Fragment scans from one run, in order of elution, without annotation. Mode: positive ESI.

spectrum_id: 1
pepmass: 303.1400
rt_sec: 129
84.9592 / 9.0;
158.9413 / 6.2;
196.0444 / 7.0;
199.0607 / 7.9;
202.0874 / 7.6;
204.8977 / 6.5;
217.0483 / 5.6;
224.9251 / 6.5;
231.0909 / 4.5;
235.9366 / 8.7;
270.2143 / 7.6;
303.1413 / 100.0
//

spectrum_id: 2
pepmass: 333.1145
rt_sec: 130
162.0574 / 3.5;
174.1328 / 3.9;
184.0704 / 4.5;
211.0899 / 4.5;
231.0864 / 13.9;
235.0573 / 5.5;
257.0135 / 6.5;
264.8597 / 4.6;
264.9794 / 7.4;
267.1216 / 4.5;
289.1000 / 5.4;
296.1461 / 3.9;
302.0887 / 3.7;
305.0636 / 6.2;
315.1774 / 4.6;
317.1206 / 16.2;
331.2242 / 3.9;
333.1185 / 100.0
//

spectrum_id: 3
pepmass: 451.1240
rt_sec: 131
125.9852 / 7.3;
142.9418 / 11.5;
213.1193 / 8.0;
215.0916 / 8.6;
236.0930 / 10.8;
243.1174 / 15.0;
246.9823 / 8.3;
295.0453 / 7.0;
296.8434 / 7.3;
309.0233 / 10.2;
312.0362 / 10.5;
336.8871 / 7.3;
340.3002 / 7.6;
365.1016 / 10.2;
413.0247 / 10.5;
429.8501 / 7.6;
432.9087 / 7.6;
451.1257 / 100.0
//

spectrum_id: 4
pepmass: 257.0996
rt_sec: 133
88.0908 / 2.1;
131.0012 / 2.4;
140.1030 / 1.8;
158.0807 / 3.7;
160.0594 / 3.5;
178.9718 / 1.7;
183.0859 / 4.3;
184.9223 / 2.7;
200.8538 / 2.2;
244.0250 / 3.0;
250.9373 / 2.9;
257.1006 / 100.0
//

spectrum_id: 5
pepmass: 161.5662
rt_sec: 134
89.0607 / 11.2;
104.0768 / 11.2;
119.0368 / 14.1;
126.0458 / 77.2;
135.0497 / 14.6;
139.0490 / 67.5;
141.0472 / 17.0;
143.0004 / 14.1;
145.0219 / 25.2;
148.0550 / 100.0;
152.0576 / 17.5
//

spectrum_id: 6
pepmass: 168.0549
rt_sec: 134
84.9614 / 5.9;
88.9882 / 2.0;
113.0325 / 2.8;
117.0394 / 5.6;
119.0039 / 1.8;
122.9558 / 1.7;
126.0426 / 24.3;
138.0350 / 2.6;
139.0535 / 36.2;
143.0059 / 1.7;
143.9947 / 4.0;
146.0418 / 1.7;
148.0582 / 10.1;
149.0185 / 5.0;
151.0985 / 1.7;
159.0318 / 1.9;
160.0557 / 3.1;
168.0532 / 100.0
//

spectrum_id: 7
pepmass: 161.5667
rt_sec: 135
97.0652 / 3.9;
100.9886 / 3.3;
104.0356 / 13.6;
113.0166 / 5.7;
113.0324 / 8.1;
117.0363 / 4.9;
119.0009 / 4.9;
122.0430 / 5.9;
126.0449 / 35.6;
131.9718 / 6.3;
135.0521 / 3.3;
137.0124 / 13.0;
139.0515 / 100.0;
140.0585 / 5.9;
145.0110 / 4.7;
148.0573 / 36.4;
152.1066 / 3.7;
155.1074 / 3.5
//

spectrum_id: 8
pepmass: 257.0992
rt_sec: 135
122.0567 / 4.8;
140.0627 / 5.5;
144.0823 / 3.8;
159.9567 / 6.9;
196.0698 / 4.4;
219.0973 / 5.4;
239.1499 / 14.1;
257.0994 / 100.0
//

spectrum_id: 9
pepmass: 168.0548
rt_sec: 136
84.9588 / 7.1;
100.0268 / 2.3;
113.0350 / 5.4;
117.0359 / 2.5;
126.0453 / 10.9;
128.0379 / 2.1;
139.0527 / 16.4;
145.9104 / 2.7;
146.0466 / 2.4;
147.0393 / 1.6;
148.0571 / 14.3;
150.0709 / 1.7;
151.0296 / 2.4;
151.1015 / 2.1;
152.0618 / 2.0;
155.0462 / 2.5;
159.0324 / 2.4;
168.0539 / 100.0
//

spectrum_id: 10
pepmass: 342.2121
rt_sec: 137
87.0423 / 65.2;
103.0392 / 71.7;
135.1169 / 54.3;
143.0846 / 65.2;
153.9822 / 69.5;
185.0837 / 65.2;
199.0236 / 63.0;
201.1068 / 69.5;
214.0206 / 69.5;
219.1242 / 54.3;
221.1156 / 78.2;
241.0253 / 89.1;
268.7993 / 60.8;
297.1498 / 95.6;
316.1701 / 58.7;
325.1865 / 54.3;
340.1411 / 63.0;
342.2074 / 100.0
//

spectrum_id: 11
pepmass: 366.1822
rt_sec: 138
145.0159 / 9.4;
153.0461 / 10.0;
157.1050 / 6.9;
204.9159 / 9.4;
207.0533 / 9.4;
279.0479 / 10.6;
319.0973 / 7.8;
320.1084 / 9.1;
322.1223 / 10.0;
329.6813 / 9.1;
333.2007 / 8.1;
341.0360 / 9.4;
347.1657 / 100.0;
348.1611 / 10.6;
348.2057 / 9.1;
349.1722 / 9.1;
358.9300 / 12.2;
366.1780 / 60.0
//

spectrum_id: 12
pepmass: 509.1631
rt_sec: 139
133.0974 / 3.4;
179.0387 / 3.4;
195.1332 / 3.4;
223.1021 / 3.4;
239.1488 / 3.8;
265.0929 / 3.4;
327.1995 / 6.8;
328.1465 / 4.1;
332.9922 / 3.4;
335.1881 / 4.1;
349.1159 / 3.4;
362.9648 / 3.9;
374.8814 / 5.0;
401.4667 / 3.4;
462.6716 / 3.5;
467.0055 / 4.0;
493.1951 / 4.0;
509.1649 / 100.0
//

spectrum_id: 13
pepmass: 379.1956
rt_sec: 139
129.1026 / 4.5;
228.0546 / 5.7;
263.1270 / 3.9;
274.0471 / 4.3;
275.0756 / 3.9;
290.1241 / 6.1;
303.1504 / 7.3;
312.1481 / 6.7;
317.0633 / 4.9;
321.1997 / 8.1;
329.8509 / 4.1;
331.2148 / 3.7;
361.1060 / 4.1;
361.1481 / 31.0;
362.1586 / 3.9;
377.1320 / 9.9;
377.1821 / 7.5;
379.1939 / 100.0
//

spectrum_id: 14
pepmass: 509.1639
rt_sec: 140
89.0539 / 2.6;
217.0891 / 2.5;
243.1302 / 3.2;
285.0960 / 2.5;
287.2190 / 3.2;
323.0169 / 2.8;
327.2029 / 5.9;
349.1801 / 3.5;
386.9662 / 2.6;
394.2082 / 2.4;
395.2292 / 2.6;
413.7058 / 2.9;
415.2180 / 3.0;
424.0076 / 2.7;
429.4776 / 2.5;
493.1967 / 3.8;
507.2084 / 4.1;
509.1623 / 100.0
//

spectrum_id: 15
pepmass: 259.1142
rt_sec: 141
85.0279 / 8.5;
89.0573 / 5.1;
95.0005 / 9.3;
147.0609 / 5.6;
156.0919 / 7.6;
189.0441 / 5.6;
195.0079 / 7.9;
236.9516 / 8.5;
253.0686 / 12.4;
259.1151 / 100.0
//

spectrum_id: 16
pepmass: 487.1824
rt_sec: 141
89.0617 / 6.3;
127.0746 / 6.3;
133.0878 / 10.2;
199.0596 / 6.6;
199.1019 / 7.0;
221.0491 / 6.1;
224.1411 / 5.7;
233.0685 / 6.1;
259.8313 / 8.8;
343.2137 / 5.7;
363.9507 / 9.1;
393.2082 / 100.0;
407.1952 / 25.2;
408.2050 / 6.6;
423.2211 / 7.9;
426.0275 / 6.1;
427.1700 / 8.4;
453.0709 / 9.3
//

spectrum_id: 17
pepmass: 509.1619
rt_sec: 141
175.0971 / 3.4;
183.0885 / 3.4;
239.0869 / 11.6;
243.1215 / 4.2;
287.9587 / 3.8;
290.1516 / 3.7;
327.1921 / 3.3;
337.0291 / 3.7;
349.1751 / 4.3;
352.8729 / 3.4;
362.1071 / 3.7;
415.1887 / 5.9;
449.0999 / 4.3;
479.1559 / 4.7;
490.1906 / 3.6;
495.2147 / 4.2;
507.1591 / 3.4;
509.1616 / 100.0
//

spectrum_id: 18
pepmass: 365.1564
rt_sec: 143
305.1570 / 4.9;
306.1637 / 2.1;
363.1631 / 100.0;
365.1588 / 46.4
//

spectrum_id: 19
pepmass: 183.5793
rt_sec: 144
95.0265 / 6.5;
113.0369 / 20.6;
115.0069 / 6.9;
123.0834 / 7.7;
124.9963 / 6.5;
126.0427 / 19.6;
135.0513 / 6.7;
138.0456 / 7.7;
139.0504 / 20.6;
141.9599 / 21.5;
143.0010 / 6.5;
145.0176 / 18.7;
148.0599 / 23.9;
161.0182 / 7.7;
161.0645 / 100.0;
163.0294 / 32.7;
163.0547 / 7.1;
181.0358 / 11.2
//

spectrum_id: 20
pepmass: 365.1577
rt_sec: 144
305.1567 / 11.1;
306.1608 / 2.3;
363.1624 / 100.0;
365.1607 / 15.0
//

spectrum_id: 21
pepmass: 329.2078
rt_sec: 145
87.0436 / 4.0;
89.0600 / 100.0;
90.0638 / 6.4;
133.0855 / 95.4;
134.0889 / 7.7;
177.1122 / 43.9;
178.1146 / 5.7;
195.1185 / 2.0;
221.1374 / 8.3;
239.1488 / 7.7;
240.1503 / 2.4;
283.1756 / 9.9;
284.1803 / 2.1;
327.2025 / 95.9;
329.2043 / 5.7
//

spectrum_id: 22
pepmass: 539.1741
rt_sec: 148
89.0635 / 4.3;
156.0700 / 3.6;
178.1308 / 2.9;
195.0627 / 3.5;
212.9785 / 2.3;
259.1064 / 3.0;
345.0374 / 2.4;
376.2340 / 2.4;
416.1950 / 2.3;
419.2293 / 10.5;
420.2147 / 2.7;
482.5640 / 2.6;
489.7641 / 2.9;
518.1044 / 2.6;
535.6765 / 2.5;
537.2059 / 2.3;
537.2603 / 2.5;
539.1746 / 100.0
//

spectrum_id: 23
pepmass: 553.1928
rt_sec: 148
118.0886 / 6.7;
131.0030 / 6.5;
189.1156 / 6.7;
212.0322 / 5.7;
225.0102 / 15.7;
280.1713 / 5.5;
287.1604 / 5.9;
301.1682 / 6.3;
371.2207 / 9.6;
391.1028 / 6.1;
393.2106 / 8.7;
457.1363 / 7.1;
473.1922 / 6.5;
477.0942 / 5.7;
533.2132 / 11.0;
534.2042 / 5.7;
551.1763 / 8.9;
553.1933 / 100.0
//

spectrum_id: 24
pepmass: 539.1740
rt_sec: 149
125.0004 / 2.7;
126.0022 / 2.7;
137.0229 / 3.2;
244.1072 / 2.9;
350.9482 / 3.5;
371.1753 / 3.0;
405.0042 / 2.7;
419.2264 / 12.9;
420.2277 / 2.8;
437.2302 / 5.4;
439.2373 / 8.7;
454.1976 / 3.2;
455.0265 / 4.6;
457.1900 / 3.0;
523.2062 / 2.8;
536.1909 / 2.7;
537.2040 / 4.2;
539.1736 / 100.0
//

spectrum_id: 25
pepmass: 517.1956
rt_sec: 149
179.1258 / 4.3;
261.1270 / 5.2;
305.1566 / 7.1;
322.1507 / 11.1;
344.7077 / 6.6;
359.0472 / 4.7;
373.0630 / 5.7;
384.3582 / 4.9;
388.1290 / 5.0;
437.2361 / 100.0;
437.3195 / 5.0;
438.2393 / 18.9;
476.1005 / 5.9;
488.8921 / 5.4;
497.2204 / 5.0;
499.2473 / 5.9;
515.1755 / 4.5;
515.2349 / 4.5
//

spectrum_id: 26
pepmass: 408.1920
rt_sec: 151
154.0952 / 2.8;
231.0871 / 2.9;
305.1589 / 3.9;
308.7079 / 2.7;
319.1398 / 4.0;
363.1628 / 23.9;
391.1946 / 2.6;
408.1929 / 100.0
//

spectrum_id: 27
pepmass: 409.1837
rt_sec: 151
407.1879 / 100.0;
409.1851 / 37.3
//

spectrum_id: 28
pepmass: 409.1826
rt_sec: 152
349.1835 / 2.9;
407.1884 / 100.0;
409.1845 / 47.7
//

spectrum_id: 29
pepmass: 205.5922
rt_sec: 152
100.9904 / 5.8;
112.8631 / 6.9;
113.0393 / 8.5;
122.0414 / 4.9;
135.0513 / 5.2;
139.0527 / 26.6;
145.0164 / 26.6;
147.0143 / 4.6;
148.0552 / 4.8;
161.0643 / 95.2;
162.0652 / 4.8;
163.0273 / 15.3;
165.9391 / 4.6;
168.0984 / 5.4;
182.9723 / 4.8;
183.0785 / 100.0;
189.0425 / 27.4;
196.0913 / 5.4
//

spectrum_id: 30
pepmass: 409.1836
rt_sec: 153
349.1834 / 9.9;
407.1885 / 100.0;
409.1855 / 14.5
//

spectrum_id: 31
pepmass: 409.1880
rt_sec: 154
349.1827 / 10.3;
350.1880 / 2.2;
407.1888 / 100.0;
409.1906 / 6.6
//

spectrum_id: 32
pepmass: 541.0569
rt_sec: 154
108.0409 / 2.4;
156.0110 / 38.3;
157.0165 / 2.6;
271.0316 / 100.0;
272.0338 / 10.0;
273.0292 / 8.6;
459.2785 / 5.3
//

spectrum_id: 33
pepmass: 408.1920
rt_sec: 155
349.1838 / 49.1;
350.1855 / 9.1;
408.1917 / 100.0
//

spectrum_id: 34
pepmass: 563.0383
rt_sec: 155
137.0679 / 2.1;
163.0262 / 2.3;
271.0270 / 2.8;
293.0135 / 100.0;
294.0167 / 11.6;
295.0138 / 8.2;
295.9983 / 2.8;
296.1376 / 2.1;
311.0449 / 3.5;
326.0092 / 2.3;
383.0909 / 2.2;
423.0564 / 2.9;
481.2630 / 27.7;
482.2703 / 10.9;
483.2744 / 3.6;
485.2862 / 2.1;
501.1187 / 2.4;
560.2510 / 2.4
//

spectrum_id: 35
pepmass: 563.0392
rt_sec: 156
156.0051 / 2.2;
191.0389 / 2.1;
265.1784 / 2.6;
287.0485 / 2.6;
293.0133 / 100.0;
294.0114 / 5.0;
295.0096 / 2.5;
305.1070 / 2.0;
311.0365 / 3.8;
332.0546 / 2.2;
358.2398 / 2.7;
419.1745 / 2.0;
481.2634 / 39.1;
482.2668 / 16.9;
483.2622 / 2.1;
487.1307 / 2.3;
530.9772 / 2.9;
549.2751 / 2.4
//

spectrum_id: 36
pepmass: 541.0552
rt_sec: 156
89.0602 / 4.3;
116.0394 / 2.1;
133.0857 / 4.5;
156.0103 / 42.6;
271.0318 / 100.0;
271.1215 / 2.4;
272.0348 / 11.8;
273.0275 / 2.5;
355.3950 / 2.4;
459.2781 / 6.9;
460.2873 / 4.1;
538.2372 / 2.4;
539.1912 / 2.4;
539.3030 / 2.8
//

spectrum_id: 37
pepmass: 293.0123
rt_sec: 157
97.0655 / 10.7;
123.0778 / 13.0;
137.9659 / 7.8;
151.0968 / 6.2;
156.0207 / 7.5;
164.0862 / 6.5;
179.0668 / 7.5;
182.0491 / 11.0;
193.1184 / 10.7;
193.1442 / 18.5;
196.8098 / 5.2;
202.1088 / 6.2;
218.0665 / 11.0;
270.9610 / 8.8;
291.1649 / 9.4;
293.0128 / 100.0
//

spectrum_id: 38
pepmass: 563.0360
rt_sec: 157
163.0220 / 6.3;
176.1153 / 5.5;
197.0582 / 5.9;
266.0937 / 5.7;
287.0256 / 6.4;
291.1102 / 6.6;
293.0117 / 100.0;
293.2110 / 8.2;
294.0178 / 14.5;
295.0072 / 6.1;
311.0336 / 6.8;
358.9780 / 5.4;
364.8786 / 5.7;
387.1181 / 5.9;
481.2642 / 31.8;
482.2582 / 18.8;
549.2468 / 8.8;
549.2766 / 8.1
//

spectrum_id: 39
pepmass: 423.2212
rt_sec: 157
142.9386 / 3.4;
161.0606 / 3.2;
203.1843 / 5.7;
225.9916 / 3.0;
277.0918 / 4.4;
292.0886 / 3.0;
309.0578 / 3.7;
321.1606 / 4.2;
323.0392 / 3.8;
343.1489 / 5.6;
363.1630 / 7.7;
364.1589 / 7.0;
393.2098 / 3.2;
406.9768 / 3.4;
413.7953 / 4.4;
421.0949 / 3.4;
421.1686 / 100.0;
423.2224 / 64.6
//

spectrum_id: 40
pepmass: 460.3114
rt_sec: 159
89.0575 / 5.4;
133.0863 / 18.0;
141.0543 / 2.7;
165.0215 / 2.6;
176.0307 / 2.4;
177.1122 / 9.7;
193.0664 / 3.7;
221.1408 / 2.3;
229.1068 / 2.3;
265.1663 / 2.2;
283.1803 / 2.3;
309.1643 / 3.3;
371.2265 / 8.0;
415.2550 / 66.3;
416.2618 / 6.2;
425.2007 / 6.3;
441.2442 / 2.4;
460.3123 / 100.0
//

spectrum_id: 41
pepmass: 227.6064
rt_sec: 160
124.0547 / 4.0;
126.0429 / 10.9;
139.0493 / 6.2;
143.0035 / 4.2;
145.0154 / 12.6;
147.0531 / 4.7;
150.8733 / 4.0;
161.0658 / 44.6;
163.0283 / 24.7;
173.0428 / 4.2;
174.0717 / 8.5;
177.0451 / 6.1;
181.0383 / 14.7;
183.0768 / 61.2;
189.0435 / 22.7;
205.0919 / 100.0;
207.0527 / 33.5;
208.0579 / 4.7
//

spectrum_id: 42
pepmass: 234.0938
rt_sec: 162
126.0474 / 6.0;
139.0485 / 4.6;
145.0202 / 4.6;
148.0575 / 6.4;
152.0607 / 5.2;
161.0653 / 11.9;
163.0274 / 10.1;
167.0563 / 5.2;
170.9674 / 8.1;
174.0712 / 16.9;
177.0624 / 4.9;
181.0638 / 8.6;
183.0762 / 11.7;
184.0751 / 4.9;
189.0770 / 5.9;
205.0932 / 14.0;
207.0550 / 15.1;
234.0947 / 100.0
//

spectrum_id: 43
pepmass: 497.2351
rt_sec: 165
451.2194 / 2.6;
495.2418 / 100.0;
497.2383 / 68.7
//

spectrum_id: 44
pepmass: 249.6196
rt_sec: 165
89.0617 / 6.1;
107.0839 / 6.0;
145.0172 / 15.0;
161.0644 / 23.9;
163.0271 / 27.5;
174.0721 / 11.7;
181.0376 / 7.7;
183.0760 / 22.0;
189.0443 / 31.2;
196.0838 / 18.1;
205.0911 / 33.9;
206.0929 / 8.0;
207.0550 / 25.8;
218.0885 / 5.9;
225.0671 / 8.0;
227.1046 / 100.0;
233.0694 / 29.9;
234.0697 / 8.4
//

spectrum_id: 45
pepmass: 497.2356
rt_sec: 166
495.2408 / 100.0;
497.2383 / 58.3
//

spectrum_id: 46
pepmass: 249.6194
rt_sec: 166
89.0594 / 7.6;
139.0519 / 27.6;
145.0157 / 8.3;
148.0608 / 5.8;
161.0656 / 38.1;
163.0279 / 33.0;
174.0717 / 11.9;
181.0358 / 5.9;
183.0786 / 29.9;
189.0434 / 18.6;
196.0880 / 5.8;
205.0909 / 57.6;
207.0535 / 53.0;
218.0965 / 8.0;
225.0659 / 11.0;
227.1049 / 100.0;
228.1081 / 8.7;
233.0707 / 26.6
//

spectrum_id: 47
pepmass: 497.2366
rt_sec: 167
437.2358 / 8.2;
495.2406 / 100.0;
497.2383 / 20.1
//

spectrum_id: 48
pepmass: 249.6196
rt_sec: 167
89.0596 / 5.5;
126.0443 / 9.4;
145.0176 / 18.0;
161.0650 / 25.6;
163.0266 / 14.4;
174.0738 / 15.4;
181.0396 / 8.1;
183.0795 / 18.6;
189.0441 / 25.0;
196.0863 / 5.9;
205.0910 / 30.2;
206.0942 / 4.9;
207.0534 / 32.4;
218.0990 / 4.9;
225.0612 / 5.0;
227.1058 / 100.0;
228.1038 / 9.8;
233.0710 / 20.4
//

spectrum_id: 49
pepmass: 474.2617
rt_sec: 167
87.0441 / 2.4;
89.0600 / 34.1;
103.0387 / 4.0;
133.0858 / 37.2;
177.1119 / 18.6;
221.1388 / 6.7;
265.1642 / 3.6;
371.2286 / 2.5;
415.2549 / 3.9;
459.2801 / 100.0;
460.2832 / 13.5
//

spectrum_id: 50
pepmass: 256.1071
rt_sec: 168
122.9930 / 8.0;
133.0871 / 9.5;
135.1209 / 6.3;
139.0522 / 10.6;
146.0409 / 10.6;
147.0383 / 18.6;
159.0510 / 9.1;
161.0655 / 22.6;
174.0723 / 20.3;
183.0810 / 10.3;
196.0830 / 11.1;
197.1173 / 9.6;
205.0135 / 16.9;
205.0928 / 12.3;
227.1088 / 15.6;
233.0723 / 6.6;
251.0736 / 7.3;
256.1067 / 100.0
//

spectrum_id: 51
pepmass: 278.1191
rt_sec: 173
143.9903 / 10.6;
146.0406 / 11.1;
147.0333 / 10.0;
148.0599 / 10.6;
160.9904 / 12.3;
163.0288 / 12.3;
174.0741 / 19.8;
177.0105 / 14.5;
181.0607 / 12.0;
183.0774 / 29.5;
190.0600 / 11.7;
205.0150 / 19.2;
205.0956 / 20.1;
207.0573 / 13.1;
227.1053 / 19.5;
233.0755 / 13.6;
251.0821 / 18.9;
278.1203 / 100.0
//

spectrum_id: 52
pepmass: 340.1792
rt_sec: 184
89.0599 / 2.6;
133.0845 / 1.0;
144.0822 / 0.6;
166.0991 / 0.9;
177.1104 / 0.6;
188.1048 / 0.7;
210.1253 / 0.5;
253.0789 / 0.6;
264.0283 / 0.5;
329.6886 / 1.6;
337.6704 / 1.1;
338.1753 / 3.6;
338.6712 / 0.8;
340.1791 / 100.0
//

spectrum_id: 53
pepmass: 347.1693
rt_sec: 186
133.0887 / 7.8;
147.0385 / 8.9;
176.9823 / 3.8;
178.9962 / 3.8;
185.0627 / 2.4;
188.1024 / 3.0;
189.0204 / 3.0;
192.0047 / 3.1;
192.9777 / 2.7;
210.1138 / 2.7;
226.0872 / 4.6;
235.0910 / 5.5;
264.0711 / 2.7;
275.1201 / 2.7;
310.0837 / 3.3;
337.0962 / 4.0;
345.1617 / 3.2;
347.1695 / 100.0
//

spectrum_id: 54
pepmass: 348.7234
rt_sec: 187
80.0551 / 16.1;
89.0594 / 100.0;
90.0630 / 9.2;
102.0677 / 11.2;
124.0793 / 7.4;
133.0858 / 78.7;
144.0773 / 18.1;
146.0942 / 6.9;
155.1001 / 20.7;
166.0898 / 24.5;
177.1124 / 54.7;
188.1031 / 7.1;
199.1253 / 19.4;
210.1164 / 5.7;
221.1388 / 22.3;
265.1642 / 11.0;
340.2100 / 13.9;
347.1664 / 17.3
//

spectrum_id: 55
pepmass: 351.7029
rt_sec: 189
89.0598 / 100.0;
90.0619 / 6.9;
107.0705 / 4.2;
122.0645 / 10.3;
133.0858 / 50.4;
134.0910 / 6.9;
144.0771 / 42.3;
166.0906 / 54.5;
175.0979 / 3.4;
177.1132 / 28.5;
178.1185 / 6.6;
188.1038 / 38.8;
210.1161 / 19.9;
217.1064 / 3.5;
221.1407 / 10.7;
232.1299 / 6.3;
283.1713 / 6.7;
351.6998 / 5.0
//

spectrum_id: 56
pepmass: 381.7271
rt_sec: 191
89.0599 / 100.0;
124.0814 / 9.0;
133.0857 / 80.2;
144.0768 / 45.2;
163.0266 / 8.5;
166.0902 / 62.6;
177.1121 / 48.5;
188.1032 / 50.9;
210.1171 / 40.7;
221.1393 / 14.1;
232.1282 / 23.3;
254.1429 / 7.3;
276.1604 / 11.1;
351.2007 / 7.8;
362.2222 / 13.5;
362.7264 / 8.4;
373.2134 / 42.9;
373.7210 / 13.1
//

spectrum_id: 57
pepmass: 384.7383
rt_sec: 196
80.0543 / 12.2;
87.0445 / 4.9;
89.0599 / 100.0;
90.0599 / 3.4;
102.0685 / 21.5;
124.0796 / 16.8;
133.0854 / 91.7;
146.0947 / 7.4;
155.0988 / 25.4;
164.1054 / 4.9;
168.1098 / 6.5;
177.1122 / 53.4;
178.1153 / 7.1;
199.1252 / 9.8;
221.1393 / 11.2;
222.1418 / 2.8;
243.1514 / 3.1;
265.1620 / 2.9
//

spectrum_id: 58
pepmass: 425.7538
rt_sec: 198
89.0597 / 100.0;
133.0858 / 66.7;
144.0777 / 28.3;
155.0977 / 8.6;
166.0908 / 51.0;
177.1113 / 42.2;
188.1031 / 56.2;
210.1169 / 30.0;
221.1389 / 22.0;
232.1299 / 33.1;
254.1410 / 18.2;
276.1552 / 14.9;
406.2476 / 18.6;
406.7490 / 11.9;
414.7655 / 8.5;
415.2587 / 8.4;
417.2387 / 71.2;
417.7417 / 33.9
//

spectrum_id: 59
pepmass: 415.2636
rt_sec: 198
89.0599 / 100.0;
124.0799 / 7.7;
133.0856 / 70.9;
144.0779 / 15.6;
155.0998 / 14.5;
166.0899 / 15.9;
177.1118 / 46.2;
188.1037 / 18.5;
199.1256 / 11.8;
221.1394 / 15.1;
232.1299 / 8.2;
243.1494 / 8.6;
265.1634 / 7.1;
406.2520 / 8.4;
406.7505 / 8.1;
413.2063 / 21.3;
413.7106 / 8.1;
415.2585 / 6.7
//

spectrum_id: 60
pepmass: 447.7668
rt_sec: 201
89.0603 / 100.0;
90.0644 / 10.1;
102.0680 / 9.0;
133.0869 / 67.9;
144.0777 / 22.9;
166.0900 / 23.0;
177.1122 / 51.4;
188.1033 / 25.9;
210.1168 / 27.3;
221.1382 / 15.6;
232.1292 / 29.3;
254.1468 / 12.1;
265.1629 / 12.2;
276.1559 / 9.1;
428.2658 / 25.1;
436.7731 / 17.4;
439.2527 / 51.2;
439.7547 / 30.7
//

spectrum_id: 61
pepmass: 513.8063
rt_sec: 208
87.0455 / 16.0;
89.0600 / 100.0;
133.0869 / 91.2;
144.0787 / 25.6;
166.0898 / 26.7;
177.1125 / 48.9;
188.1037 / 19.4;
210.1187 / 18.8;
221.1389 / 17.5;
232.1297 / 20.3;
254.1437 / 24.1;
298.1687 / 15.8;
494.3049 / 14.4;
502.8204 / 35.3;
503.3185 / 20.3;
505.2939 / 50.0;
505.7950 / 38.6;
506.2981 / 23.7
//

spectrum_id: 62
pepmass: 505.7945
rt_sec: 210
89.0595 / 100.0;
102.0679 / 6.0;
124.0806 / 10.5;
133.0858 / 79.0;
144.0778 / 14.8;
155.0985 / 10.0;
166.0905 / 32.3;
175.0956 / 7.8;
177.1120 / 44.8;
188.1044 / 22.6;
199.1279 / 10.5;
210.1161 / 28.0;
221.1374 / 23.5;
232.1298 / 12.7;
243.1494 / 15.9;
265.1650 / 7.0;
309.1852 / 6.7;
505.7948 / 6.6
//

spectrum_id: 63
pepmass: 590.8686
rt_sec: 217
89.0600 / 94.7;
133.0857 / 100.0;
144.0771 / 14.7;
146.0945 / 11.6;
166.0902 / 16.8;
177.1122 / 67.7;
188.1046 / 26.1;
199.1241 / 10.2;
210.1200 / 15.3;
219.1212 / 9.1;
221.1370 / 32.8;
232.1308 / 18.5;
243.1534 / 15.4;
254.1428 / 10.6;
265.1633 / 13.4;
309.1958 / 8.0;
589.3126 / 66.7;
590.8677 / 18.0
//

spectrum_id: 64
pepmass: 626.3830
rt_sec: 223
89.0599 / 15.8;
133.0852 / 19.6;
177.1137 / 8.5;
221.1382 / 9.2;
245.9383 / 7.9;
246.9213 / 4.2;
247.9317 / 5.0;
265.1649 / 4.8;
287.9466 / 3.2;
351.9606 / 3.2;
393.9641 / 3.2;
414.9752 / 3.7;
456.9963 / 3.2;
541.0088 / 13.3;
559.0169 / 5.9;
622.0366 / 8.5;
623.0303 / 100.0;
624.0343 / 30.1
//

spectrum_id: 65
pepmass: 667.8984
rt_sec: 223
80.0534 / 8.1;
87.0444 / 18.2;
89.0606 / 88.2;
117.0925 / 9.7;
124.0787 / 8.5;
133.0845 / 61.8;
144.0778 / 10.9;
177.1120 / 55.3;
221.1401 / 23.6;
243.1541 / 15.0;
265.1655 / 10.2;
656.9099 / 18.1;
657.4019 / 15.0;
659.3831 / 13.1;
659.8871 / 14.8;
665.4209 / 31.9;
665.9305 / 28.0;
667.8990 / 100.0
//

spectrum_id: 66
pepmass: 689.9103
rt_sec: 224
89.0599 / 41.0;
133.0857 / 75.7;
144.0764 / 25.6;
177.1119 / 32.7;
213.1154 / 6.6;
221.1397 / 12.8;
287.1792 / 6.6;
320.1860 / 11.5;
342.1879 / 7.3;
678.9330 / 27.9;
679.4187 / 21.7;
679.4679 / 6.7;
681.4014 / 29.9;
681.9080 / 16.4;
682.4009 / 7.3;
687.4376 / 34.9;
687.9304 / 45.0;
689.9122 / 100.0
//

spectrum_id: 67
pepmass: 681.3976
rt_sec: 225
87.0423 / 9.6;
89.0598 / 87.1;
133.0874 / 100.0;
134.0887 / 13.8;
166.0897 / 10.7;
177.1132 / 45.5;
199.1257 / 14.1;
221.1374 / 21.5;
232.1323 / 16.9;
243.1538 / 19.8;
254.1467 / 20.9;
265.1674 / 19.4;
295.6911 / 10.9;
309.1884 / 11.2;
677.8693 / 17.6;
678.9274 / 16.1;
679.4214 / 17.8;
681.3910 / 25.6
//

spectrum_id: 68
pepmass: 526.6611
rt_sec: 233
80.0549 / 20.3;
87.0453 / 16.4;
89.0593 / 100.0;
102.0681 / 15.8;
124.0814 / 26.0;
133.0850 / 85.2;
144.0766 / 13.5;
146.0949 / 12.0;
166.0913 / 33.0;
168.1066 / 11.4;
175.0964 / 11.5;
177.1128 / 77.3;
188.1036 / 13.8;
199.1268 / 18.4;
215.1283 / 19.9;
221.1376 / 28.7;
232.1302 / 17.9;
243.1530 / 16.9
//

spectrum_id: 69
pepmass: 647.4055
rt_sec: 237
87.0434 / 2.7;
89.0594 / 6.4;
125.0976 / 2.6;
133.0858 / 13.8;
197.1169 / 5.4;
198.1196 / 3.1;
215.1284 / 100.0;
216.1316 / 9.2;
241.1413 / 5.2;
259.1558 / 6.9;
303.1805 / 16.2;
304.1885 / 3.7;
347.2081 / 7.5;
463.2479 / 4.1;
611.3660 / 13.6;
629.3770 / 8.8;
630.3873 / 4.5;
647.4053 / 31.8
//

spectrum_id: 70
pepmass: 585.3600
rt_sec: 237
87.0454 / 19.5;
89.0596 / 65.6;
102.0677 / 20.4;
124.0805 / 13.3;
133.0854 / 100.0;
144.0776 / 9.6;
146.0923 / 10.2;
166.0909 / 24.1;
168.1097 / 11.7;
177.1131 / 45.1;
188.1042 / 11.3;
199.1245 / 21.9;
210.1161 / 11.8;
215.1264 / 70.7;
221.1443 / 22.7;
265.1649 / 12.2;
347.2058 / 14.2;
567.3372 / 17.6
//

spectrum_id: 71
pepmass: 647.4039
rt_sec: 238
89.0606 / 12.1;
125.0960 / 2.9;
133.0849 / 17.3;
177.1118 / 5.4;
197.1159 / 5.9;
215.1280 / 100.0;
216.1300 / 12.6;
241.1409 / 4.8;
259.1567 / 14.9;
303.1780 / 14.4;
304.1901 / 2.7;
391.2319 / 5.4;
611.3640 / 15.9;
612.3636 / 3.6;
629.3727 / 18.8;
630.3754 / 2.9;
631.3695 / 3.0;
647.4042 / 32.6
//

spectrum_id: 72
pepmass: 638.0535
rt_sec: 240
89.0602 / 84.9;
102.0697 / 30.7;
103.0402 / 12.9;
115.0768 / 11.7;
124.0815 / 10.2;
133.0868 / 100.0;
155.0986 / 12.6;
166.0918 / 14.8;
175.0978 / 9.1;
177.1135 / 92.1;
199.1270 / 22.5;
210.1187 / 11.9;
221.1362 / 33.7;
243.1495 / 31.6;
265.1645 / 14.8;
309.1996 / 12.0;
353.2337 / 12.6;
635.3300 / 12.3
//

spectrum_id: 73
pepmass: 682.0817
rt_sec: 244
80.0531 / 14.6;
89.0593 / 45.8;
102.0687 / 25.4;
124.0806 / 28.8;
133.0874 / 100.0;
146.0928 / 21.1;
155.0978 / 23.6;
166.0892 / 11.9;
177.1113 / 64.7;
188.0983 / 13.3;
210.1183 / 14.0;
232.1301 / 14.4;
243.1526 / 17.4;
465.2034 / 11.4;
567.2826 / 11.2;
585.2628 / 19.0;
679.3674 / 41.0;
679.4132 / 12.1
//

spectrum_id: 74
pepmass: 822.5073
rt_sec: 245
89.0600 / 19.3;
125.0958 / 5.4;
133.0883 / 9.6;
177.1102 / 5.2;
197.1189 / 9.7;
215.1277 / 100.0;
216.1315 / 11.6;
217.1381 / 4.8;
221.1406 / 5.6;
259.1525 / 9.9;
303.1788 / 6.5;
347.2103 / 7.3;
723.4405 / 4.4;
729.2908 / 5.6;
779.6344 / 4.7;
787.4698 / 5.6;
820.4799 / 4.8;
822.5109 / 90.1
//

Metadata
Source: Homo sapiens
MS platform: maXis impact HD
Study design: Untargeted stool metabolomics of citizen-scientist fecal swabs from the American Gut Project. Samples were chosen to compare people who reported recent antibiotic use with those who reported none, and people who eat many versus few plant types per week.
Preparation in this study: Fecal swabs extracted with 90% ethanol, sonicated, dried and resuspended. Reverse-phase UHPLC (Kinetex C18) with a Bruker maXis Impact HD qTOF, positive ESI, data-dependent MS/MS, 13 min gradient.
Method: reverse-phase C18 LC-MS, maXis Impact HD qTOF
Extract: 90% ethanol-water
Material: stool (fecal swab)
Study: American Gut Phase 1 - Metabolomics
Accession: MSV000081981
